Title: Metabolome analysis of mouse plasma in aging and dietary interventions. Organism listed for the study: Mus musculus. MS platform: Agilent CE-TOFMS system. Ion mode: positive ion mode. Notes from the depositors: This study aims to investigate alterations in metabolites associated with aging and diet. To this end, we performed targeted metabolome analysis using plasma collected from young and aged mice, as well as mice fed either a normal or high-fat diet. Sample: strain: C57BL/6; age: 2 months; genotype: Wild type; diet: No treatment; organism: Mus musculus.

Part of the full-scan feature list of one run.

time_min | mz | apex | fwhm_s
8.57 | 68.022 | 4.1e3 | 8
8.57 | 97.172 | 3.3e3 | 13
8.58 | 83.150 | 2.5e3 | 37
8.59 | 116.986 | 5.2e3 | 20
8.59 | 84.963 | 2.8e3 | 15
8.60 | 93.088 | 4.5e3 | 5
8.60 | 67.171 | 3.3e3 | 5
8.64 | 66.465 | 5.5e3 | 5
8.64 | 162.996 | 3.4e3 | 8
8.64 | 90.978 | 3.0e3 | 25
8.65 | 66.535 | 5.1e3 | 15
8.67 | 153.036 | 6.6e3 | 17
8.67 | 135.029 | 4.7e3 | 10
8.67 | 385.291 | 3.0e3 | 4
8.67 | 64.914 | 2.2e3 | 5
8.67 | 182.033 | 2.2e3 | 25
8.68 | 66.653 | 4.2e3 | 14
8.68 | 97.170 | 3.5e3 | 5
8.68 | 66.936 | 3.0e3 | 7
8.70 | 66.380 | 6.1e3 | 9
8.70 | 66.437 | 6.0e3 | 6
8.71 | 67.247 | 2.8e3 | 5
8.73 | 203.078 | 1.1e4 | 4
8.73 | 104.005 | 3.5e3 | 6
8.73 | 180.041 | 2.3e3 | 4
8.74 | 165.024 | 6.7e3 | 3
8.74 | 119.020 | 6.4e3 | 4
8.74 | 163.044 | 4.1e3 | 5
8.74 | 104.002 | 4.1e3 | 3
8.74 | 76.048 | 2.5e3 | 5
8.74 | 197.003 | 2.3e3 | 6
8.75 | 66.230 | 7.9e3 | 10
8.77 | 153.007 | 8.0e3 | 7
8.77 | 162.991 | 5.4e3 | 9
8.77 | 67.323 | 2.5e3 | 4
8.78 | 84.959 | 3.3e3 | 5
8.79 | 83.149 | 2.6e3 | 6
8.80 | 64.980 | 2.5e3 | 5
8.83 | 97.173 | 3.5e3 | 10
8.84 | 107.069 | 3.5e3 | 19
